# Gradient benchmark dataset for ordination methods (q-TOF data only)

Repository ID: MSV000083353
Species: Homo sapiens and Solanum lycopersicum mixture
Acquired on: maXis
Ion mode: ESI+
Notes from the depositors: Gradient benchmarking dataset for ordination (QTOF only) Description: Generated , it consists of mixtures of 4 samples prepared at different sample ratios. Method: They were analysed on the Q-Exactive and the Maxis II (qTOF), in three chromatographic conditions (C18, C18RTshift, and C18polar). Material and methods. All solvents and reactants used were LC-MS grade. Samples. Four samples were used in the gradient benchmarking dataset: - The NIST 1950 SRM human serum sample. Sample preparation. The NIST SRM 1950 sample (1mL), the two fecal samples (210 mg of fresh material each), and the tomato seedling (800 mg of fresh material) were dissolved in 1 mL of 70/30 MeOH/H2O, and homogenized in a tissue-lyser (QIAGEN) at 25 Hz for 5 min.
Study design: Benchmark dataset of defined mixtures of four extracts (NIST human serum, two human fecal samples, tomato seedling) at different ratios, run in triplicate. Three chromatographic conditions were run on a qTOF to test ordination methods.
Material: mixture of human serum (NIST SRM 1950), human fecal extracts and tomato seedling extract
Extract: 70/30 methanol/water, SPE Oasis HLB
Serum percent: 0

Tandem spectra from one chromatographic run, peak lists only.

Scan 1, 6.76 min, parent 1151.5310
595.2478 (100), 596.2490 (30), 597.2505 (12), 613.2581 (9), 614.2604 (4), 615.2562 (4)

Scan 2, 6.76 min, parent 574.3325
95.0858 (7), 96.0870 (6), 109.1048 (7), 123.1206 (14), 128.0693 (7), 132.9932 (5), 165.1671 (7), 167.0051 (5), 202.1083 (6), 213.1249 (5), 221.2308 (5), 239.2349 (37), 240.2372 (8), 243.2126 (11), 257.2479 (5), 261.2257 (5), 264.9720 (5), 275.2601 (5), 282.9817 (6), 300.9907 (5), 313.2739 (100), 314.2717 (13), 331.2817 (7), 332.2842 (6), 353.2508 (5), 448.2247 (8), 485.1957 (5), 572.0361 (23)

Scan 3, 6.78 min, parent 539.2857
97.0322 (4), 109.0269 (8), 110.0284 (4), 111.0447 (15), 127.0387 (10), 132.9951 (11), 151.0040 (6), 190.9998 (21), 209.0125 (5), 239.2356 (13), 313.2723 (16), 537.3028 (100)

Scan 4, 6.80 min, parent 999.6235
173.1344 (26), 175.1489 (19), 187.1483 (47), 189.1659 (28), 191.1442 (30), 191.1785 (33), 201.1634 (49), 203.1424 (14), 203.1814 (45), 221.1513 (15), 235.1336 (73), 247.1696 (17), 391.2978 (43), 393.3125 (18), 409.3089 (30), 411.3299 (16), 419.2927 (21), 435.2881 (40), 436.2970 (14), 437.3047 (100), 438.3077 (28), 439.3138 (28), 451.2830 (18), 453.2965 (33), 455.3165 (26), 471.3092 (16), 481.2930 (46), 482.2939 (23)

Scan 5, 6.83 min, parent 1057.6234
155.0714 (5), 166.1274 (2), 184.0754 (5), 191.1331 (3), 234.2012 (2), 286.1065 (2), 313.1396 (3), 313.2772 (2), 325.1955 (3), 339.2944 (3), 376.1743 (3), 391.2990 (3), 392.3130 (2), 423.2919 (4), 429.1893 (2), 436.2735 (2), 455.3139 (3), 496.3466 (2), 501.3634 (3), 533.8394 (3), 541.3029 (6), 595.2460 (6), 596.2531 (3), 601.2684 (5), 602.2551 (3), 733.1005 (2), 819.9803 (3), 1057.6226 (100)

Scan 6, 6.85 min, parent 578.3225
143.0732 (4), 147.1062 (4), 155.0155 (5), 179.0473 (9), 212.9845 (10), 213.1636 (6), 230.9912 (10), 233.0676 (8), 249.0038 (12), 253.1375 (4), 268.1425 (5), 305.0308 (4), 311.1918 (4), 313.2070 (4), 313.2902 (4), 329.2112 (4), 353.2277 (5), 353.2661 (100), 354.2652 (9), 395.2744 (7), 427.2011 (4), 455.3136 (6), 486.2757 (5), 557.2570 (4)

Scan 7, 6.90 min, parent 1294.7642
114.0917 (2), 127.0413 (2), 145.0476 (1), 149.1352 (2), 155.0740 (2), 159.1116 (2), 255.2130 (9), 261.2240 (3), 262.2100 (1), 273.2181 (6), 274.2260 (2), 325.1126 (1), 349.2331 (3), 369.2415 (2), 387.2487 (2), 398.3412 (10), 405.2636 (4), 406.2711 (2), 416.3010 (2), 416.3532 (16), 417.3580 (5), 423.2729 (5), 537.3142 (1), 695.4804 (2), 696.4865 (2), 838.6110 (7), 839.6147 (3), 1294.7570 (100)

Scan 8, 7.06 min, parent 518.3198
104.1069 (34), 146.9823 (23), 184.0741 (8), 313.2736 (26), 314.2775 (7), 459.2487 (100), 460.2500 (23), 461.2577 (5), 478.3265 (6)

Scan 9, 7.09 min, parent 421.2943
110.0674 (12), 119.0870 (6), 120.0777 (4), 123.0977 (4), 123.1158 (5), 125.0023 (5), 128.0695 (19), 135.0833 (5), 137.0938 (7), 140.1037 (4), 146.0822 (17), 151.0735 (6), 152.0761 (4), 165.0914 (6), 176.9915 (4), 177.0907 (9), 184.0681 (4), 190.9626 (4), 191.1113 (6), 193.0400 (4), 205.1264 (4), 330.2838 (4), 350.1690 (4), 386.3474 (10), 403.3663 (15), 404.3688 (5), 419.2719 (16), 421.2922 (100)

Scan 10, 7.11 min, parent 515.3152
93.0724 (6), 104.1078 (69), 129.0719 (6), 137.0462 (27), 144.0769 (7), 146.9819 (35), 147.1139 (6), 151.0641 (6), 169.0316 (6), 176.9919 (6), 184.0743 (17), 191.1030 (6), 195.0098 (6), 216.9860 (11), 218.9618 (6), 222.9656 (8), 228.9718 (10), 240.0993 (7), 255.1247 (6), 277.1812 (9), 313.2729 (36), 314.2762 (6), 334.9616 (6), 449.1958 (10), 459.2462 (100), 460.2472 (6), 513.3044 (6), 513.3639 (9)

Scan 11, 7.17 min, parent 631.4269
317.1766 (20), 318.1844 (5), 335.1882 (100), 336.1926 (20), 353.1985 (55), 354.1991 (8)

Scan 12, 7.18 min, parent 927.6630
317.1794 (18), 318.1806 (6), 335.1903 (100), 336.1917 (22), 353.2005 (79), 354.2021 (15), 371.2080 (14), 595.4033 (29), 596.4090 (12), 613.4141 (10), 631.4167 (11), 925.4843 (5)

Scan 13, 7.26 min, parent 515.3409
81.0710 (4), 95.0875 (8), 107.0437 (4), 108.0854 (5), 109.0999 (6), 120.0945 (4), 121.0961 (4), 136.1275 (4), 149.1342 (7), 171.1145 (4), 175.1519 (4), 193.0547 (4), 245.2233 (4), 263.2304 (7), 283.1257 (4), 307.1808 (6), 309.0528 (5), 312.1264 (4), 326.1298 (4), 333.1302 (4), 335.1810 (6), 337.2742 (9), 353.1990 (7), 370.3292 (5), 497.3217 (38), 498.3310 (14), 513.3268 (4), 515.3350 (100)

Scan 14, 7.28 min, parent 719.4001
121.1029 (1), 127.0404 (1), 159.1158 (1), 175.1194 (1), 185.0437 (1), 211.0915 (1), 243.0887 (1), 251.1188 (2), 267.0910 (1), 285.1010 (1), 289.0952 (1), 307.2260 (2), 324.1086 (1), 345.2397 (1), 367.1768 (1), 393.2593 (2), 394.2560 (1), 395.2122 (1), 395.2755 (1), 469.2027 (8), 469.2763 (1), 470.2120 (2), 471.2129 (1), 491.2621 (17), 492.2618 (4), 493.2720 (1), 557.3436 (1), 719.3964 (100)

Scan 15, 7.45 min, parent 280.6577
86.0990 (5), 104.1080 (40), 112.9911 (18), 118.9195 (11), 124.9993 (13), 131.0020 (16), 135.9240 (4), 136.9300 (19), 149.0163 (7), 154.9412 (22), 162.9475 (22), 166.0609 (7), 172.9535 (21), 180.9542 (19), 184.0735 (100), 185.0809 (7), 190.9635 (27), 192.9592 (10), 198.9675 (25), 210.9696 (7), 214.9603 (5), 216.9787 (40), 226.0147 (4), 228.9776 (14), 240.0330 (4), 258.0385 (4)

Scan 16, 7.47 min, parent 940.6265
104.1065 (20), 184.0732 (8), 485.2634 (53), 486.2668 (11), 522.3550 (21), 544.3367 (100), 545.3381 (30), 546.3414 (5)

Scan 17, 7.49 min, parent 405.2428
91.0574 (5), 97.0609 (5), 107.0801 (5), 113.0001 (100), 115.0032 (6), 129.1140 (4), 132.0819 (5), 133.1026 (5), 135.0772 (6), 136.0389 (10), 136.1203 (4), 161.1292 (4), 163.1091 (4), 169.0276 (84), 174.1436 (5), 175.1472 (7), 177.0943 (5), 203.1823 (5), 207.2052 (6), 290.8271 (5), 324.3140 (6), 327.1446 (6), 331.9416 (5), 340.2298 (5), 357.2251 (5), 384.3425 (5), 403.3228 (8)

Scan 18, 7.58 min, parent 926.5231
143.1159 (11), 203.1425 (12), 274.0827 (23), 343.1400 (32), 359.2282 (13), 371.1359 (85), 372.1441 (16), 384.2265 (15), 430.2614 (13), 439.2056 (14), 453.2943 (20), 456.2189 (32), 483.2898 (18), 484.1563 (11), 484.2227 (100), 485.2260 (23), 495.2943 (12), 513.2896 (10), 584.3603 (11), 597.3091 (60), 598.3049 (22), 599.2958 (14), 641.3571 (12), 668.3337 (28), 669.3443 (16), 739.3798 (25), 811.4352 (12), 825.4844 (10)

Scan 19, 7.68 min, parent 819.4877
288.2097 (5), 318.1948 (4), 347.2556 (6), 351.2105 (5), 356.2242 (4), 361.2685 (7), 368.1890 (4), 416.2539 (4), 419.2841 (7), 420.2747 (6), 421.2534 (4), 421.2997 (5), 463.2603 (4), 467.0548 (4), 491.2677 (12), 492.2756 (6), 495.3436 (5), 501.3578 (4), 507.7896 (4), 519.2868 (4), 522.2274 (5), 525.2164 (4), 569.2870 (5), 640.3894 (4), 738.5223 (4), 816.5478 (4), 817.4609 (18), 819.4825 (100)

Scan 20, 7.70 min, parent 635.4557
95.0888 (6), 147.1219 (4), 243.0933 (4), 261.0991 (18), 317.2086 (9), 319.1903 (9), 320.1938 (4), 337.2061 (55), 338.2091 (21), 339.1922 (18), 351.1839 (10), 355.2151 (100), 356.2154 (14), 357.2163 (5), 369.1924 (5), 370.1987 (7), 373.2328 (5)

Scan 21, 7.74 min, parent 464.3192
95.0876 (8), 107.0512 (5), 121.1012 (5), 155.0107 (5), 162.0629 (5), 165.0887 (7), 175.1507 (6), 189.0868 (6), 193.0592 (7), 196.0587 (8), 207.0255 (6), 207.1104 (5), 233.1412 (5), 261.0685 (5), 267.0912 (5), 275.1639 (5), 292.2990 (100), 293.3036 (15), 299.0288 (5), 310.3135 (35), 310.8527 (5), 334.1507 (5), 359.2355 (6), 377.2595 (6), 410.2747 (5), 424.7640 (5), 445.2865 (6), 464.3161 (6)

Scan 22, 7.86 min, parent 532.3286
166.0510 (4), 242.1191 (13), 260.1294 (6), 326.2445 (4), 354.2443 (36), 355.2487 (8), 372.2543 (100), 373.2547 (24)

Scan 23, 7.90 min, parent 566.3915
165.0914 (100), 166.0952 (12), 177.0904 (6), 191.1050 (5), 205.1236 (5), 427.3570 (11)

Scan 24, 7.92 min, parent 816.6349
109.1000 (3), 114.0905 (4), 144.1394 (3), 161.1293 (5), 239.2343 (12), 255.2131 (23), 256.2150 (5), 335.2626 (3), 338.2878 (4), 388.3426 (3), 401.2883 (6), 402.2956 (5), 415.2431 (3), 417.2653 (15), 418.2656 (6), 419.2736 (6), 420.2616 (3), 421.2911 (3), 422.2541 (3), 424.2859 (8), 425.2343 (3), 455.3160 (3), 517.2795 (3), 673.5029 (3), 798.6212 (10), 799.6140 (4), 813.4978 (3), 816.6303 (100)

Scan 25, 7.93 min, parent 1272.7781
85.0248 (5), 114.0923 (9), 145.0506 (7), 155.0697 (13), 173.0814 (6), 182.9302 (5), 199.0934 (7), 239.2352 (9), 255.2144 (13), 289.0877 (7), 313.1334 (5), 337.2778 (5), 373.1804 (5), 385.2896 (5), 398.3445 (17), 401.2892 (25), 402.3206 (5), 416.3488 (15), 607.4333 (5), 626.5186 (5), 816.6179 (9), 817.6869 (5), 853.3015 (5), 873.3952 (5), 931.3281 (7), 1129.4325 (7), 1180.1533 (5), 1272.7769 (100)

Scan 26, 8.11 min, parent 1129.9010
323.2733 (5), 341.2834 (14), 359.2939 (100), 360.2974 (26)

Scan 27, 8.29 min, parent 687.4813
319.2227 (42), 320.2249 (6), 331.2229 (5), 391.2429 (100), 392.2454 (22), 393.2487 (5)

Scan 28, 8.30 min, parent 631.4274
235.1011 (4), 253.1099 (12), 269.1035 (10), 271.1228 (7), 319.2245 (18), 335.1883 (28), 353.1982 (100), 354.2017 (19), 355.2080 (6), 371.2112 (16), 372.2061 (5), 629.2819 (10), 631.4181 (5)

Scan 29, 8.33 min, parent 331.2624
91.0564 (9), 104.0624 (11), 117.0687 (6), 119.0854 (100), 120.0894 (9), 212.2389 (20)

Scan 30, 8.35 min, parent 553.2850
128.0676 (5), 136.9344 (4), 208.0045 (4), 221.0577 (3), 238.1293 (4), 243.0914 (4), 249.0634 (3), 256.1730 (4), 340.2798 (4), 341.1710 (4), 356.1459 (3), 363.1261 (4), 369.2357 (4), 389.2236 (3), 394.2818 (4), 434.2036 (4), 465.2280 (5), 495.2739 (4), 500.1374 (4), 509.2528 (12), 510.2255 (6), 525.2811 (7), 526.2896 (5), 535.2570 (8), 551.2538 (4), 551.2861 (5), 551.3594 (6), 553.2784 (100)
